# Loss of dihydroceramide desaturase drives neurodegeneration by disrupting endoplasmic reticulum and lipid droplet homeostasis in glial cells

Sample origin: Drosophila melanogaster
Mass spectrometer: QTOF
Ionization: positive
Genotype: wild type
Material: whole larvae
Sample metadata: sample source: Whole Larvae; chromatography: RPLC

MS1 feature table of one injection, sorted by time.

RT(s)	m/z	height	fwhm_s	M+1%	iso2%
381	440.374	1.6e3	13	-	-
381	320.256	1.5e3	10	-	-
383	380.337	3.0e3	6	-	-
387	450.262	2.1e3	7	31	-
388	412.306	1.0e4	6	-	-
388	513.425	1.5e3	5	-	-
389	434.288	5.5e3	7	36	-
389	336.320	3.0e3	7	36	-
389	413.309	2.6e3	7	26	-
390	319.285	1.5e3	6	-	-
393	122.054	2.3e3	174	-	-
393	590.337	5.7e3	6	32	-
393	506.243	1.7e3	5	-	-
394	576.321	2.4e3	5	27	-
394	434.846	1.7e3	174	-	-
395	427.321	1.5e3	8	38	-
396	297.241	1.5e3	5	-	-
396	275.259	2.7e3	6	-	-
397	597.333	3.1e3	6	36	17
397	292.284	1.6e3	6	-	-
397	570.458	1.6e3	15	-	-
398	312.363	6.2e3	8	27	-
400	632.395	8.8e3	9	44	16
400	548.300	7.2e3	9	37	10
400	531.274	6.7e3	8	44	12
400	618.379	9.0e3	8	42	12
400	604.363	2.0e3	9	-	-
402	352.321	2.3e3	7	-	-
403	280.264	3.5e3	18	-	-
403	453.441	1.6e3	8	39	-
405	428.374	2.0e3	7	-	-
405	482.156	2.0e3	5	-	-
406	445.120	3.6e3	5	41	25
406	281.051	2.2e3	6	-	-
406	298.083	1.6e3	5	-	-
406	371.102	4.2e3	6	31	21
406	297.083	4.1e3	6	-	-
406	485.112	4.0e3	5	51	28
406	501.086	3.1e3	5	39	33
406	167.056	1.6e3	5	-	-
407	480.157	6.3e3	6	40	-
407	223.064	4.6e3	6	-	-
407	207.033	2.1e3	6	-	-
407	149.045	1.5e3	5	-	-
407	224.065	1.4e3	5	-	-
408	510.437	1.6e3	6	34	-
409	369.384	2.9e3	8	28	-
410	554.462	1.5e3	6	53	-
412	369.257	2.8e3	84	-	-
412	526.431	1.5e3	13	-	-
414	112.088	1.4e3	36	-	-
416	614.482	1.4e3	8	43	-
416	623.349	2.4e3	6	39	-
418	227.206	1.6e3	71	-	-
421	369.299	1.6e3	8	-	-
422	570.458	2.2e3	7	34	-
423	355.242	2.4e3	84	-	-
424	439.213	1.6e3	72	-	-
429	526.431	2.9e3	6	30	-
431	266.244	2.9e3	83	-	-
432	527.291	2.4e3	7	27	-
432	511.318	1.0e4	6	29	12
432	489.336	6.6e3	6	44	11
432	359.273	3.5e3	6	18	-
432	590.456	3.0e3	5	38	16
432	400.380	2.3e3	8	39	-
436	602.432	3.8e3	6	43	15
437	482.405	3.7e3	6	28	-
440	385.379	2.5e3	10	-	-
441	454.389	5.3e3	9	30	-
442	594.840	3.4e3	372	-	-
442	427.389	1.8e3	6	-	-
443	371.102	1.6e3	5	-	-
443	214.920	1.9e3	272	-	-
445	300.290	2.3e3	7	-	-
445	438.379	3.6e3	6	26	-
446	472.400	1.7e3	6	-	-
448	113.081	1.4e3	7	-	-
449	239.225	8.7e3	85	-	-
453	524.371	7.2e3	7	29	11
454	394.353	2.6e3	6	39	-
454	52.005	1.4e3	4	-	-
456	537.333	4.2e3	6	36	-
456	515.351	3.5e3	6	33	-
457	695.369	4.7e3	6	-	-
457	696.378	6.9e3	6	41	-
457	236.903	1.5e3	92	-	-
458	674.462	3.5e3	6	61	14
458	679.417	2.0e3	6	55	-
459	430.389	1.8e3	7	-	-
460	116.072	1.4e3	6	-	-
461	443.393	1.7e3	13	-	-
462	418.878	4.2e3	340	-	-
462	442.389	5.9e3	12	-	-
463	225.209	3.9e3	86	-	-
463	453.228	1.9e3	83	-	-
463	760.577	1.4e3	6	47	-
464	350.327	1.9e3	6	-	-
465	241.222	3.2e3	84	-	-
467	317.241	1.8e3	109	-	-
468	716.552	2.0e3	4	-	-
469	638.803	1.6e3	268	-	-
469	288.290	1.4e3	11	-	-
469	427.304	5.5e3	6	31	-
470	563.265	3.9e3	6	41	-
470	422.348	1.9e3	6	29	-
471	129.103	1.5e3	12	-	-
471	403.233	5.8e3	8	-	-
472	288.912	1.7e3	67	-	-
472	201.103	2.9e3	21	-	-
472	57.070	1.8e3	24	-	-
472	170.118	1.6e3	7	-	-
473	296.259	4.4e3	17	-	-
473	343.147	2.0e3	53	25	-
473	320.256	1.7e3	9	-	-
473	256.264	4.1e3	7	23	-
473	85.051	2.3e3	5	-	-
474	354.336	2.5e3	8	31	-
474	398.376	1.4e3	10	-	-
474	490.338	2.0e3	10	-	-
475	440.410	6.5e3	6	32	-
475	482.324	4.2e3	7	28	-
476	672.525	2.1e3	7	38	-
478	326.306	2.0e3	5	-	-
483	241.222	3.2e3	24	23	-
483	628.499	2.7e3	7	42	-
483	439.213	1.7e3	22	-	-
484	266.244	3.1e3	20	-	-
484	865.597	1.5e3	7	94	-
484	583.077	1.5e3	6	-	-
487	568.402	1.4e3	8	135	-
487	453.229	2.0e3	21	-	-
488	239.225	8.6e3	25	-	-
488	843.585	1.9e3	5	86	-
489	225.210	4.1e3	25	-	-
489	369.257	2.9e3	21	-	-
490	553.727	1.8e3	6	-	-
490	821.571	3.1e3	5	91	-
491	584.473	3.7e3	6	36	-
491	355.242	1.8e3	23	-	-
491	554.061	2.1e3	5	-	-
493	563.349	2.2e3	6	-	-
493	399.325	1.5e3	15	-	-
493	288.912	1.9e3	110	-	-
494	539.051	2.0e3	5	-	-
494	541.368	1.5e3	6	-	-
495	799.558	4.0e3	6	72	-
495	227.207	1.7e3	26	-	-
496	616.822	2.3e3	299	-	-
496	539.386	2.0e3	6	69	-
496	455.457	1.8e3	7	-	-
498	540.447	4.0e3	6	32	-
499	777.545	5.2e3	5	88	-
499	524.375	2.1e3	6	102	-
499	414.321	2.0e3	6	-	-
499	116.072	1.3e3	17	-	-
502	509.700	2.2e3	7	-	-
503	755.532	7.4e3	6	88	-
503	510.034	1.5e3	6	77	-
505	400.380	1.4e3	37	-	-
506	354.336	3.8e3	6	-	-
506	455.457	2.9e3	6	31	-
506	376.318	2.2e3	6	-	-
506	336.326	1.8e3	5	-	-
506	441.441	1.6e3	7	-	-
506	497.424	1.4e3	6	-	-
507	495.025	2.2e3	6	122	-
507	733.519	8.9e3	6	83	-
507	398.377	1.9e3	16	-	-
508	266.244	1.9e3	10	-	-
508	240.229	1.7e3	9	-	-
508	453.229	1.4e3	9	-	-
508	496.421	3.9e3	7	-	-
512	490.338	2.2e3	11	-	-
513	480.349	1.6e3	4	-	-
513	684.546	2.4e3	8	-	-
514	396.896	5.3e3	458	-	-
514	545.195	1.6e3	8	-	-
515	348.311	9.4e3	6	23	-
515	707.503	7.3e3	6	44	17
515	239.233	2.9e3	3	-	-
515	714.588	2.7e3	6	29	-
515	573.193	2.3e3	8	-	-
515	770.667	1.9e3	7	53	-
515	690.527	8.1e3	5	-	-
515	685.576	5.8e3	4	-	-
515	683.543	5.5e3	8	-	-
515	403.233	5.0e3	8	-	-
515	727.601	4.0e3	6	53	-
515	551.201	2.9e3	7	42	27
515	529.218	2.5e3	7	32	23
515	210.111	1.4e3	7	-	-
515	170.118	1.4e3	14	-	-
516	198.953	7.4e3	578	-	-
516	369.242	4.7e3	7	30	-
516	313.274	3.6e3	6	31	-
516	399.259	2.4e3	7	-	-
516	57.070	2.2e3	12	-	-
516	320.256	2.1e3	8	29	-
516	415.235	2.1e3	7	30	-
